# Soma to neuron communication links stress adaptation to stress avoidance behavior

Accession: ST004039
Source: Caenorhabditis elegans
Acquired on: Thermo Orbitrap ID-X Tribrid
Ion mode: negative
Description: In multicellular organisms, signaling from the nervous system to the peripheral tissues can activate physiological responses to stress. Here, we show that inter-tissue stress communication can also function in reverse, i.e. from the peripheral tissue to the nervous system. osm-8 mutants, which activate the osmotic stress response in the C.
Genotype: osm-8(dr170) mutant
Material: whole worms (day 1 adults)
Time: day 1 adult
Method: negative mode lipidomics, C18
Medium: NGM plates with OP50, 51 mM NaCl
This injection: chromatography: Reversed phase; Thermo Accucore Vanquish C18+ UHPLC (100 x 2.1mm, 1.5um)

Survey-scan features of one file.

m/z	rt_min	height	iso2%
509.1701	5.04	7.3e4	-
788.5073	5.04	6.2e4	-
791.4860	5.10	4.6e4	-
480.3455	5.12	1.7e5	-
575.0932	5.12	4.8e4	-
388.2055	5.12	3.9e4	-
872.5644	5.15	1.3e5	-
381.2068	5.15	6.5e4	-
341.3057	5.15	3.6e4	-
397.2591	5.15	3.6e4	-
882.5487	5.17	1.2e5	-
834.5494	5.17	4.4e4	-
697.3596	5.20	1.1e5	-
787.4544	5.20	9.8e4	-
383.3526	5.22	2.2e5	-
942.5693	5.22	4.6e4	-
794.4980	5.22	3.7e4	-
314.0099	5.22	3.6e4	-
519.2448	5.25	1.0e5	-
551.4677	5.25	5.7e4	-
812.5072	5.25	5.6e4	-
581.4783	5.25	4.6e4	-
436.2266	5.25	3.7e4	-
367.0887	5.27	7.9e4	-
573.2911	5.27	3.7e4	-
297.2797	5.30	2.0e5	-
351.2513	5.30	1.3e5	-
523.2756	5.30	3.9e4	-
305.0230	5.32	7.6e4	-
577.2321	5.32	4.6e4	-
643.1557	5.35	5.6e4	-
474.1281	5.38	1.5e5	-
393.2774	5.38	1.5e5	-
476.1261	5.38	1.2e5	-
299.0060	5.38	8.0e4	-
317.9766	5.38	5.1e4	-
369.2280	5.38	3.8e4	-
376.2055	5.38	3.7e4	-
415.1604	5.40	3.9e4	-
507.2448	5.43	8.2e4	-
325.1292	5.43	5.8e4	-
549.2550	5.43	4.4e4	-
744.4815	5.43	4.3e4	-
551.3068	5.43	3.7e4	-
445.2803	5.45	3.7e4	-
779.4854	5.45	3.6e4	-
870.5487	5.48	4.9e4	-
896.5646	5.50	2.4e5	24
770.4971	5.50	8.5e4	-
856.5116	5.50	7.7e4	-
367.2486	5.50	3.8e4	-
413.3269	5.53	1.3e5	-
880.5693	5.53	6.6e4	-
878.5538	5.53	6.1e4	-
441.2854	5.53	4.5e4	-
469.3530	5.53	3.9e4	-
425.3057	5.55	5.2e4	-
510.2188	5.55	4.2e4	-
860.5646	5.58	1.9e5	-
313.0783	5.58	1.7e5	-
519.3169	5.58	5.2e4	-
395.3161	5.58	4.1e4	-
353.3057	5.58	4.0e4	-
541.3740	5.58	4.0e4	-
539.2706	5.58	3.8e4	-
425.2176	5.58	3.8e4	-
288.1167	5.58	3.8e4	-
283.2537	5.60	9.6e4	-
299.2589	5.60	5.3e4	-
844.5689	5.63	4.4e4	-
387.0257	5.63	4.1e4	-
577.3225	5.63	3.8e4	-
369.3007	5.65	2.7e5	-
577.2327	5.65	2.0e5	15
894.5488	5.65	5.1e4	-
768.4814	5.68	5.6e4	-
381.0087	5.68	3.6e4	-
355.3213	5.71	1.5e5	-
842.5539	5.71	3.8e4	-
499.3636	5.71	3.8e4	-
389.2540	5.71	3.7e4	-
832.5122	5.73	1.3e5	-
395.3527	5.73	4.1e4	-
327.1082	5.73	3.7e4	-
794.4971	5.76	1.1e5	-
629.1577	5.76	5.0e4	-
589.3227	5.76	4.1e4	-
812.5069	5.76	3.9e4	-
563.2706	5.78	4.6e4	-
258.0230	5.78	4.2e4	-
475.2181	5.81	8.8e4	-
898.5796	5.81	6.2e4	-
367.2485	5.81	4.3e4	-
543.2807	5.81	3.7e4	-
427.2696	5.81	3.6e4	-
459.2699	5.83	9.9e4	-
404.2003	5.83	6.0e4	-
884.5643	5.83	4.7e4	-
411.2019	5.83	4.3e4	-
415.2697	5.83	4.1e4	-
443.3009	5.83	3.9e4	-
471.3322	5.83	3.7e4	-
569.1912	5.86	1.5e5	-
758.4967	5.86	8.9e4	-
793.5016	5.86	7.5e4	-
257.0665	5.86	4.0e4	-
810.4909	5.86	4.0e4	-
381.1913	5.86	3.9e4	-
411.2382	5.86	3.6e4	-
283.2538	5.88	1.2e5	-
283.2778	5.91	5.4e4	-
436.2265	5.91	4.4e4	-
862.5783	5.91	3.9e4	-
874.5799	5.96	1.9e5	15
519.3173	5.96	3.9e4	-
870.5276	5.98	2.5e5	-
637.1995	5.98	4.2e4	-
537.2549	5.98	3.8e4	-
376.2054	5.98	3.7e4	-
302.1690	5.98	3.6e4	-
465.4310	6.01	1.7e5	-
858.5842	6.01	5.7e4	-
281.1029	6.01	4.7e4	-
528.2294	6.01	4.3e4	-
416.0217	6.01	4.2e4	-
469.2439	6.01	4.2e4	-
466.1925	6.01	3.7e4	-
887.5008	6.03	1.4e5	-
443.2276	6.03	1.3e5	-
359.1520	6.03	1.3e5	-
777.4702	6.03	7.5e4	-
603.3208	6.03	6.5e4	-
591.3383	6.03	4.5e4	-
459.1867	6.03	4.4e4	-
393.1762	6.03	4.3e4	-
411.2021	6.03	4.3e4	-
605.3176	6.03	3.8e4	-
727.5181	6.06	1.6e5	-
427.2144	6.06	1.6e5	-
888.5022	6.06	1.3e5	-
565.2845	6.06	1.2e5	-
557.2401	6.06	9.3e4	-
589.3052	6.06	7.0e4	-
549.2914	6.06	5.6e4	-
315.2175	6.06	4.6e4	-
273.1707	6.06	4.3e4	-
447.2404	6.06	4.3e4	-
321.1918	6.06	3.8e4	-
940.5302	6.08	1.1e5	-
383.3163	6.08	1.0e5	-
435.1868	6.08	3.9e4	-
327.1082	6.08	3.9e4	-
782.4963	6.11	6.4e4	-
861.5022	6.11	4.4e4	-
882.5490	6.14	9.0e4	-
856.5697	6.14	7.0e4	-
515.3223	6.14	4.8e4	-
808.5122	6.19	1.3e5	-
495.4415	6.19	7.0e4	-
746.4975	6.19	6.9e4	-
454.3534	6.19	6.4e4	-
427.3425	6.21	8.8e4	-
573.3277	6.21	5.4e4	-
523.2563	6.21	4.6e4	-
379.1969	6.24	2.0e5	-
533.2603	6.24	1.2e5	-
772.5126	6.24	1.2e5	-
283.2447	6.24	1.2e5	-
773.5168	6.24	1.1e5	-
289.1654	6.24	8.6e4	-
429.1764	6.24	8.6e4	-
470.1877	6.24	7.9e4	-
880.5691	6.24	7.5e4	-
359.2436	6.24	7.4e4	-
358.1948	6.24	7.3e4	-
437.2387	6.24	6.9e4	-
305.1240	6.24	6.9e4	-
346.1585	6.24	6.8e4	-
485.3480	6.24	6.7e4	-
469.2289	6.24	6.5e4	-
528.2296	6.24	6.4e4	-
462.2424	6.24	6.1e4	-
539.4677	6.24	5.5e4	-
556.2608	6.24	5.2e4	-
371.1342	6.24	4.9e4	-
409.2076	6.24	4.7e4	-
357.1186	6.24	4.2e4	-
542.2269	6.24	4.1e4	-
538.2503	6.24	4.1e4	-
409.2957	6.24	3.8e4	-
463.3458	6.26	2.6e5	-
458.1444	6.26	2.0e5	-
671.5202	6.26	1.9e5	-
580.3390	6.26	1.9e5	-
275.1135	6.26	1.6e5	-
461.1441	6.26	1.6e5	-
512.2445	6.26	1.5e5	-
271.1550	6.26	1.4e5	-
529.2735	6.26	1.4e5	-
459.1433	6.26	1.3e5	-
